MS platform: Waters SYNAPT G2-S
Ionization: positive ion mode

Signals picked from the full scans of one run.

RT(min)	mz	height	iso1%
2.48	392.816	1.6e2	-
2.48	156.960	1.5e2	-
2.48	318.865	1.3e2	-
2.50	137.964	3.4e2	-
2.50	114.972	2.0e2	-
2.50	210.931	1.5e2	-
2.50	233.913	8.1e1	-
2.51	142.964	3.7e2	-
2.51	141.984	3.2e2	-
2.51	126.971	3.2e2	-
2.51	214.916	3.0e2	-
2.51	182.961	2.6e2	-
2.51	301.076	1.7e2	-
2.51	229.858	1.6e2	-
2.51	262.862	1.2e2	-
2.55	143.959	1.9e2	-
2.55	138.963	1.5e2	-
2.55	277.879	1.3e2	-
2.55	191.916	8.2e1	-
2.56	99.968	3.4e2	-
2.58	111.968	2.9e2	-
2.58	95.973	2.8e2	-
2.58	213.889	2.1e2	-
2.58	190.940	1.8e2	-
2.58	161.095	1.1e2	-
2.59	96.972	9.3e1	-
2.59	317.046	6.9e1	-
2.60	140.966	2.0e2	-
2.60	109.969	1.8e2	-
2.60	222.959	1.7e2	-
2.60	130.006	1.5e2	-
2.60	138.975	1.3e2	-
2.60	124.956	1.2e2	-
2.60	261.905	9.2e1	-
2.60	347.819	8.8e1	-
2.62	131.950	2.4e2	-
2.62	179.927	1.3e2	-
2.62	186.900	1.0e2	-
2.62	179.921	7.8e1	-
2.63	183.112	3.3e2	-
2.63	217.858	3.0e2	-
2.64	201.885	2.1e2	-
2.64	152.978	1.7e2	-
2.66	156.889	1.4e2	-
2.67	100.932	2.4e2	-
2.67	141.935	1.8e2	-
2.67	270.886	1.2e2	-
2.67	135.043	9.7e1	-
2.67	319.954	9.0e1	-
2.67	191.143	8.7e1	-
2.67	240.886	8.4e1	-
2.69	127.955	2.1e2	-
2.69	161.011	2.0e2	-
2.69	236.939	1.4e2	-
2.69	151.925	9.8e1	-
2.70	161.096	2.2e2	-
2.70	153.912	8.5e1	-
2.71	114.965	2.4e2	-
2.71	219.936	1.8e2	-
2.71	175.919	1.2e2	-
2.75	217.860	1.7e2	-
2.75	262.859	1.4e2	-
2.75	158.974	1.2e2	-
2.76	184.992	1.5e2	-
2.76	183.920	1.4e2	-
2.76	307.855	1.3e2	-
2.76	202.894	1.3e2	-
2.76	429.237	9.2e1	-
2.77	114.969	2.7e2	-
2.77	112.956	1.6e2	-
2.77	190.931	1.1e2	-
2.78	138.963	2.0e2	-
2.78	167.915	1.2e2	-
2.78	130.007	9.4e1	-
2.80	116.975	3.4e2	-
2.80	217.856	1.8e2	-
2.80	133.927	1.7e2	-
2.80	110.009	9.5e1	-
2.81	111.969	2.4e2	-
2.81	124.956	2.2e2	-
2.81	217.104	1.4e2	-
2.81	90.977	9.8e1	-
2.83	241.883	2.6e2	-
2.83	118.086	2.0e2	-
2.83	219.896	1.1e2	-
2.83	132.993	5.4e1	-
2.84	301.074	2.2e2	-
2.84	279.862	1.3e2	-
2.86	104.009	2.6e2	-
2.86	192.939	2.2e2	-
2.86	309.940	1.2e2	-
2.87	125.986	2.5e2	-
2.87	194.114	2.3e2	-
2.87	143.959	1.8e2	-
2.87	280.871	1.3e2	-
2.87	270.885	1.0e2	-
2.87	232.889	9.7e1	-
2.87	73.937	8.7e1	-
2.89	141.002	2.4e2	-
2.89	112.969	1.1e2	-
